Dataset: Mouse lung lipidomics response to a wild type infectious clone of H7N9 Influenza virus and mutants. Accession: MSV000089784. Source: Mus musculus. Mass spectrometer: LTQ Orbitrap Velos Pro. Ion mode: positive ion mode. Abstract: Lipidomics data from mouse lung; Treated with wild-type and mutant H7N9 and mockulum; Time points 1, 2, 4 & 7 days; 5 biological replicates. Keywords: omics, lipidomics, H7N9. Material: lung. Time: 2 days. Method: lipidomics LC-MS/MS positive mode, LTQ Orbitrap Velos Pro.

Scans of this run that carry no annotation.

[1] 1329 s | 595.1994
mz,intensity
317.1886,28
339.2625,15
454.3993,15
531.1910,18
535.4816,81
537.1588,37
549.4967,26
558.9653,16
576.6923,50
577.4724,100

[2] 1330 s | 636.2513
mz,intensity
184.0175,24
353.1664,16
371.0572,100
451.4305,12
519.1232,17
524.4496,24
579.2971,15
591.4690,67
617.8052,32
618.5012,28

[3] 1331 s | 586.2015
mz,intensity
225.0666,5
357.0310,6
358.0215,4
359.0693,5
371.0605,9
372.1451,16
373.0827,89
374.0815,51
375.0682,100
523.1539,26

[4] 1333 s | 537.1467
mz,intensity
184.0172,5
280.9999,9
282.0271,4
283.1779,16
475.3055,3
493.4491,7
505.1071,30
519.7650,5
520.5724,36
521.2473,100

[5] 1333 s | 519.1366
mz,intensity
149.0441,72
167.0548,15
221.0828,16
223.0619,7
239.0937,7
281.0501,78
299.0602,100
344.9746,37
359.0258,11
415.0354,18

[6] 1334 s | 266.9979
mz,intensity
250.9667,4
266.9980,100

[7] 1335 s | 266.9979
mz,intensity
168.9611,5
207.1799,5
211.1003,5
221.1984,5
225.1410,7
231.1520,10
239.2346,7
248.1856,10
249.1147,100
249.9838,5

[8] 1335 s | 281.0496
mz,intensity
123.0792,4
149.1288,4
165.0934,7
205.1613,3
207.2162,9
223.1711,4
235.1315,7
245.2312,16
263.2038,100
264.1877,12

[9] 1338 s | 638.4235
mz,intensity
371.1516,7
373.1241,9
453.5224,5
497.4670,14
521.0640,5
575.4603,7
581.3850,25
582.2743,100
593.3771,12
620.5538,10

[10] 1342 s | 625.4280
mz,intensity
219.1255,89
339.2928,21
440.4868,35
484.4210,20
562.3719,32
565.6733,17
567.4213,27
581.3917,13
607.3647,100
608.2930,32

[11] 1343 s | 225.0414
mz,intensity
95.0854,30
105.0331,59
109.1021,13
197.0946,33
207.1006,12
207.1481,28
207.1709,19
209.0275,100
211.0073,71
216.9802,27

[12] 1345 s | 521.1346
mz,intensity
281.0986,28
282.0279,12
283.0645,38
299.0735,4
475.4043,6
476.4327,4
502.3872,10
503.3801,16
504.5487,11
505.1711,100

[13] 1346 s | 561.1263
mz,intensity
305.2579,16
379.3704,13
415.0695,16
451.1686,100
463.4318,14
501.2469,17
515.5437,20
516.3699,12
542.5103,18
543.3963,49

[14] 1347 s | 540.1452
mz,intensity
283.2150,8
459.4815,9
477.4063,27
482.3926,15
494.5117,26
495.5097,26
507.2539,26
521.4393,23
522.5645,69
523.4366,100

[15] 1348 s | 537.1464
mz,intensity
149.0441,88
167.0541,21
281.0499,59
282.0499,82
299.0604,93
300.0606,100
345.9745,28
416.0353,80
419.8505,25
478.8636,22

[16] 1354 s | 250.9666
mz,intensity
117.0921,10
123.1245,10
175.0385,32
191.2292,11
205.2205,8
207.1112,9
209.9394,10
215.1834,27
223.0755,10
233.2092,100

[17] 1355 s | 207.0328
mz,intensity
125.0705,100
161.1320,2
163.0531,3
164.9296,6
189.1259,3
189.1632,3
190.9985,3
192.9801,4
196.9747,8
207.0311,94

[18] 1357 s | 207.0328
mz,intensity
95.0104,6
125.1394,8
131.1071,10
151.0928,8
163.0313,11
165.1291,17
179.2221,7
189.2308,100
193.0769,41
196.9678,18

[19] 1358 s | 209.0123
mz,intensity
149.0328,17
150.0536,7
163.1447,15
165.1904,8
166.9670,10
173.2024,15
181.2219,4
191.1998,78
192.9565,100
195.0320,4

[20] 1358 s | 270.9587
mz,intensity
95.0853,3
158.1532,100
159.1566,8
252.2308,16

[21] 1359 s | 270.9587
mz,intensity
158.1227,14
159.0979,100
211.1312,14
217.2108,5
229.1566,7
235.1178,7
239.1979,7
252.3047,26
253.1996,52
254.2468,8

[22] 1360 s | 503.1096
mz,intensity
149.0442,100
167.0546,24
221.0833,21
281.0500,59
299.0605,81
326.9640,13
341.0161,12
344.9749,51
359.0270,20
415.0348,41

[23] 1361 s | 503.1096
mz,intensity
221.0197,13
281.0241,100
298.9712,5
341.0117,15
415.0541,38
445.2181,2
484.7616,3
485.4300,6
486.4405,3

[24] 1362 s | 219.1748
mz,intensity
135.1532,50
145.1115,85
149.1953,48
161.1453,34
163.1758,44
175.0967,24
177.1153,44
178.0488,76
201.1545,100
202.0162,54

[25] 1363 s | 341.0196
mz,intensity
248.3112,28
266.2459,87
267.2568,32
281.3068,100
299.2230,96
322.2890,41
323.2570,89
324.1967,28
325.0897,34
326.0618,29

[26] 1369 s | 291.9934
mz,intensity
122.9913,14
151.0882,12
163.1497,9
179.1279,12
229.1596,17
235.2496,9
247.2258,16
273.2315,52
274.2332,100
275.2543,32

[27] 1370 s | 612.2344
mz,intensity
281.1011,8
355.0540,69
356.0624,46
357.1089,100
549.5078,17
567.4066,22
579.1281,13
593.7732,9
594.5181,14
595.3594,14

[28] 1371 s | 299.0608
mz,intensity
172.0744,9
199.1578,11
239.1709,21
245.3046,14
263.1663,48
267.2755,8
280.2802,9
281.2198,100
282.1845,14
283.0734,10

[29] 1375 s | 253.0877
mz,intensity
59.0831,9
141.1450,7
193.1566,20
194.9566,30
197.0380,20
207.1743,19
211.0042,67
217.2371,24
235.1398,100
236.0421,9

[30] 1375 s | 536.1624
mz,intensity
149.0441,45
167.0545,9
221.0832,11
223.0622,11
281.0498,78
299.0603,100
341.0160,9
344.9749,13
359.0268,14
415.0345,58

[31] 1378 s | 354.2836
mz,intensity
103.0732,100
175.0316,69
266.9644,24
285.1177,2
309.1652,5
337.2115,31
339.0801,2

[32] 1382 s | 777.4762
mz,intensity
135.0797,10
149.0955,5
184.0723,44
185.0753,4
189.1266,4
191.1420,100
318.1434,6
321.1829,7
323.1992,6
377.2455,4

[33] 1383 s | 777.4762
mz,intensity
321.1667,6
377.1839,11
422.2488,5
508.2747,4
528.2638,4
584.2698,5
592.6345,4
640.2542,13
696.4030,100
759.6923,6

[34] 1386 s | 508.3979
mz,intensity
141.0489,3
289.1339,5
307.1259,55
367.2472,4
445.2688,100
463.2629,34
490.3385,12
491.3741,3

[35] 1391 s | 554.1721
mz,intensity
449.0846,18
473.5381,21
491.4505,100
494.4998,19
496.2358,17
509.5237,83
510.5802,19
535.4873,34
536.4981,95
537.5084,64

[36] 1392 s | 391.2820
mz,intensity
113.0937,36
148.9521,99
166.9445,20
261.0089,24
279.1124,100
279.9921,3
346.2057,3
373.2591,10
374.2798,3

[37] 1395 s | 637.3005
mz,intensity
100.1118,6
184.0723,11
337.0223,7
353.1862,6
393.0842,15
469.1151,4
525.1766,46
581.2385,100
637.2925,9

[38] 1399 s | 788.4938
mz,intensity
183.9581,9
547.4219,2
603.5746,100
604.5862,3
647.6096,4
688.4194,5
690.6040,3
752.4125,3
770.5758,29
771.5945,46

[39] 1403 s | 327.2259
mz,intensity
137.0646,2
174.9948,8
250.9308,100
253.2474,5
267.2390,6
281.2726,3
285.1892,3
291.2343,4
309.2323,19
310.1527,5

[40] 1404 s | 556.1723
mz,intensity
371.2542,19
475.3821,37
493.4758,97
498.3469,16
510.4356,46
511.3487,59
513.4987,14
537.6262,66
538.4473,78
539.4924,100

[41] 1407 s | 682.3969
mz,intensity
297.1238,3
353.1862,30
525.2151,7
581.2777,52
637.3390,100

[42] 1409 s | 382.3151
mz,intensity
103.0551,100
175.0692,49
269.1990,8
322.2319,14
336.3843,10
337.2985,17
338.3553,9
340.9487,11
364.3163,60
365.3639,20

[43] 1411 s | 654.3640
mz,intensity
469.3480,13
513.4209,5
549.3591,4
573.5850,8
591.3702,21
594.4346,5
609.5388,8
635.8986,5
636.4998,20
637.4581,100

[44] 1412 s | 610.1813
mz,intensity
149.0441,18
221.0832,28
239.0937,12
281.0498,17
285.0081,39
299.0603,20
355.0681,100
400.9828,14
415.0344,8
418.9928,9

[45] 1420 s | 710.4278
mz,intensity
147.9540,6
165.0301,21
184.0728,20
297.1215,17
353.1859,92
497.8994,7
525.2142,38
581.2764,100
590.8549,8
637.3401,71

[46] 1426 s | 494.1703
mz,intensity
184.0033,6
431.3788,30
434.3462,6
436.3258,5
445.2930,8
448.3398,6
449.3757,100
475.3898,17
476.4251,65
477.3504,10

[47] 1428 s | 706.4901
mz,intensity
183.9749,100
521.5044,7
565.4456,4
586.3032,4
608.3806,4
648.4700,27
661.5139,4
662.6497,6
688.5140,30
689.7087,3

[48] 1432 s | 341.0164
mz,intensity
267.1038,18
281.1729,68
285.1968,26
295.2943,18
299.3364,44
322.3360,32
323.2645,100
324.1879,19
324.9996,86
325.9642,36

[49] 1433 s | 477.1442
mz,intensity
341.2770,15
414.4615,18
417.4009,12
419.3531,22
432.3215,16
435.3643,8
441.2504,8
458.3596,15
459.4139,88
460.3913,100

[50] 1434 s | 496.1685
mz,intensity
104.0394,4
183.9899,21
355.3758,10
433.4305,7
435.3586,3
450.4172,2
451.3530,18
477.2980,4
478.3246,100
479.3781,18

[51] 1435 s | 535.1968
mz,intensity
405.3874,12
437.3838,9
475.4704,31
476.5703,12
477.3191,15
490.7414,9
499.3810,16
516.6100,26
517.4665,100
527.0305,13

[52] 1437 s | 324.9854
mz,intensity
249.0779,6
265.2301,10
267.1943,16
279.2440,6
280.1221,6
283.2884,8
289.1774,23
293.1584,9
306.3736,16
307.2022,100

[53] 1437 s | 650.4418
mz,intensity
135.0801,3
184.0724,12
185.0972,100
186.1010,38
187.0930,73
188.1003,2
606.4504,38

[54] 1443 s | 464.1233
mz,intensity
334.2759,8
401.3191,8
404.3598,9
407.2573,10
408.2705,14
419.3062,70
428.1323,12
445.3902,26
446.3642,74
447.1274,100

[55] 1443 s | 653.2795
mz,intensity
99.0260,9
147.1162,4
273.0335,3
329.0960,29
352.9995,9
409.0619,29
485.0929,10
541.1547,86
597.2170,100
653.2772,23

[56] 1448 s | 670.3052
mz,intensity
100.1119,7
159.0771,5
170.1159,6
191.9950,18
192.0556,56
251.0697,10
299.0805,11
442.3347,7
583.3504,100
596.3766,5

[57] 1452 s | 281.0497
mz,intensity
95.0852,1
104.9919,1
109.1008,1
137.0814,1
179.0919,2
221.1390,3
265.0186,13
266.9977,3
281.0501,100

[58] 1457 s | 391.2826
mz,intensity
113.0816,35
148.9798,94
166.9635,18
261.0233,23
279.1029,100
331.2019,4
333.1465,3
346.3372,3
373.3563,11

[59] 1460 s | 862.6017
mz,intensity
120.9653,17
163.1101,7
184.0723,100
207.9969,72
219.1731,14
336.1898,13
655.5602,15
677.5477,16
775.5181,12
805.8266,6

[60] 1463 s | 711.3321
mz,intensity
369.1918,12
370.2048,9
614.4829,12
631.4982,7
649.6371,9
653.4413,17
654.4358,100
667.5450,18
694.4784,17
695.4714,8

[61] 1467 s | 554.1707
mz,intensity
199.1020,27
311.3520,80
473.4424,20
491.4484,69
509.3987,100
521.2674,44
522.2224,24
535.4727,23
536.3986,74
537.4169,89

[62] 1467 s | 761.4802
mz,intensity
124.9992,2
135.0798,5
151.0746,13
184.0723,100
185.0759,12
191.1420,46
207.1367,14
452.2157,2

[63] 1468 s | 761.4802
mz,intensity
184.0013,8
207.0775,9
410.2097,10
548.2391,13
604.3553,5
642.3123,5
660.3367,11
698.4315,77
716.4370,100
743.6080,5

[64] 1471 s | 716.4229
mz,intensity
207.1122,38
410.1021,72
548.2950,16
575.4861,13
618.4090,19
653.4230,14
660.2924,32
671.3613,100
698.4237,29
699.4583,18

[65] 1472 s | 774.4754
mz,intensity
184.0203,13
589.5305,19
633.6028,9
715.6750,7
716.3831,8
730.7146,6
731.6411,7
738.6154,10
756.5538,100
757.5842,12

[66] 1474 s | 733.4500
mz,intensity
184.0244,100
185.0600,12
548.6888,7
604.4110,6
635.6498,11
674.9017,6
688.5756,8
698.6102,8
715.7444,27
716.5314,25

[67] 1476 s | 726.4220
mz,intensity
181.0245,7
184.0724,19
369.1807,100
388.1518,3
398.4221,3
406.6731,4
447.1672,32
508.5220,3
621.3071,5
652.3347,3

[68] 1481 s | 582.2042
mz,intensity
355.0536,9
371.0775,100
429.1159,8
433.2832,4
519.2234,20
526.1881,10
537.6224,11
563.5641,4
564.4681,10
565.4979,4

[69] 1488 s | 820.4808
mz,intensity
635.5028,48
679.6390,10
761.6479,11
773.4854,43
775.2621,9
784.5851,8
789.4585,100
801.7268,20
802.6160,77
803.7113,8

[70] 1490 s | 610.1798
mz,intensity
149.0441,16
221.0831,26
239.0936,13
281.0498,14
285.0083,32
299.0602,20
355.0681,100
400.9831,11
415.0353,10
418.9933,7

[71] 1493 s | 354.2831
mz,intensity
103.0584,100
175.0641,68
267.0140,10
309.3059,3
337.2654,31

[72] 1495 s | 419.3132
mz,intensity
127.0563,57
149.0138,15
166.9957,6
265.2785,14
274.2979,10
275.0939,100
293.1684,45
374.1910,10
401.3299,46
402.3352,12

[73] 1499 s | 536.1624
mz,intensity
149.0442,57
167.0547,12
221.0834,12
223.0625,10
281.0500,74
299.0606,100
341.0161,9
344.9750,23
359.0271,16
415.0350,43

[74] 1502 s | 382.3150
mz,intensity
103.0169,100
175.0573,63
319.2811,7
322.2145,10
323.3164,5
337.2411,34
346.2952,12
347.2550,7
364.4022,51
365.2371,18

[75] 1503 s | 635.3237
mz,intensity
163.1111,55
215.1417,18
219.1733,83
271.2046,32
279.1131,28
335.1754,18
361.0948,28
467.1363,72
523.1984,100
579.2607,39

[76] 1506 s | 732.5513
mz,intensity
184.0226,100
547.5543,4
591.5858,4
634.6385,6
668.9277,2
687.5692,2
714.4900,11
715.5684,10

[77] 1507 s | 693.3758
mz,intensity
437.3447,15
552.5353,16
578.6949,34
595.5809,14
633.5662,24
635.6746,18
647.6674,16
648.5801,18
675.3978,100
676.4904,25

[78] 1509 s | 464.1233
mz,intensity
334.2730,5
401.3501,7
403.3921,12
404.2986,11
419.3288,54
428.4739,9
445.4315,76
446.3942,95
447.1519,100
447.8773,6

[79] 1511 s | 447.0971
mz,intensity
109.1011,39
133.0911,30
149.0226,100
172.0114,36
343.0140,74
361.0254,70
407.3018,32

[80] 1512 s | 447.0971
mz,intensity
99.1168,13
141.1047,60
289.0896,68
307.1306,34
384.2022,6
387.2896,6
428.3723,11
429.2590,53
430.2732,10
431.1190,100

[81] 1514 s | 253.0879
mz,intensity
59.0828,18
169.0492,7
175.1170,5
193.0338,17
195.0240,52
197.0785,7
207.1857,13
210.9807,79
217.1290,21
235.1513,100

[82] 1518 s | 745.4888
mz,intensity
191.0222,57
325.1523,5
410.2009,30
508.3769,10
532.1450,30
588.2731,35
644.3353,100
700.3457,88
701.0653,4
727.5072,4

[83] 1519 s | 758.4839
mz,intensity
184.0192,89
281.0596,67
340.9677,16
355.0895,10
415.1030,13
429.1761,44
503.1663,100
698.5459,10
699.6034,12
740.4974,31

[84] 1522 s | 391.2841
mz,intensity
113.0597,33
149.0251,100
167.0138,18
261.0542,22
279.1351,93
279.8084,6
346.3635,2
373.4293,8
374.2202,2

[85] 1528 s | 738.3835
mz,intensity
141.0685,1
184.0723,24
213.1235,5
229.0973,5
256.3149,1
455.3274,2
532.2759,33
548.2494,10
682.3427,6
738.3849,100

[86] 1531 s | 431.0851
mz,intensity
311.3388,8
318.9877,8
320.9076,14
341.0143,17
342.0130,19
343.0085,100
344.0287,2
413.4263,3
414.9798,11

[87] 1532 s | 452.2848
mz,intensity
258.3228,5
389.2292,11
391.7684,5
396.1875,5
407.1922,100
408.3049,7
416.2301,8
417.2537,5
434.3071,39
435.3159,20

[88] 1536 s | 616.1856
mz,intensity
277.1902,24
335.2707,19
481.2412,21
493.1692,23
553.5308,18
597.7016,27
598.6489,79
599.5536,58
607.3335,100
608.0121,43

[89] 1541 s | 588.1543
mz,intensity
477.0263,72
490.4473,32
493.2002,32
514.4976,24
525.3397,26
528.3563,30
530.5096,22
569.9146,39
570.5413,100
571.5479,36

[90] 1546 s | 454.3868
mz,intensity
95.0532,7
117.0567,4
135.0228,100
313.3013,3
391.2934,51
394.3440,4
395.3450,5
409.2934,49
436.3924,36
437.3383,27

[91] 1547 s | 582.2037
mz,intensity
223.0536,6
355.0853,11
371.0989,100
371.7609,10
433.2356,11
519.2955,43
526.2971,30
537.4516,24
564.4858,21
565.6825,14

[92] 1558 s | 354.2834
mz,intensity
103.0345,100
175.0598,67
266.9420,20
309.2402,4
336.2238,9
337.1902,35

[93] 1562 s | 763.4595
mz,intensity
184.1142,15
577.8631,10
578.6783,100
579.3685,9
690.3667,7
698.4729,43
703.5635,9
715.5367,34
745.5946,17
746.6597,11

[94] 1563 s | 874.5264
mz,intensity
689.6586,100
734.0238,9
757.6504,12
758.4713,10
773.6810,14
787.6254,22
838.7351,17
842.7186,18
856.6383,91
857.7980,11

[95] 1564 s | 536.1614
mz,intensity
149.0442,57
167.0546,14
221.0835,12
223.0624,10
281.0500,75
299.0605,100
341.0159,9
344.9749,26
359.0273,15
415.0349,39

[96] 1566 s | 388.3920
mz,intensity
163.0248,2
297.3697,3
307.2965,3
325.2415,18
330.1747,2
343.1985,20
352.3988,2
370.2303,7
371.3004,14
388.3893,100

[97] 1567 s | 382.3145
mz,intensity
103.0440,100
175.0769,46
319.1877,6
322.3324,7
323.3593,7
337.3178,26
346.2978,4
347.2904,6
364.3105,31
365.3513,18

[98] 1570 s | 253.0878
mz,intensity
121.0900,4
168.9846,5
192.9291,12
194.9781,54
197.1496,10
207.2370,10
210.9938,63
217.2728,25
235.1411,100
235.9605,8

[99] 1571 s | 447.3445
mz,intensity
85.0729,22
99.0390,15
141.0489,71
148.9079,9
289.1239,78
307.1352,40
343.0616,6
387.3501,7
429.3497,41
430.9846,100

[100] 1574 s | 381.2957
mz,intensity
191.1101,5
269.1498,8
307.3308,5
321.2726,14
323.1484,6
325.2845,15
335.3994,11
345.2742,9
363.3513,100
364.2367,13
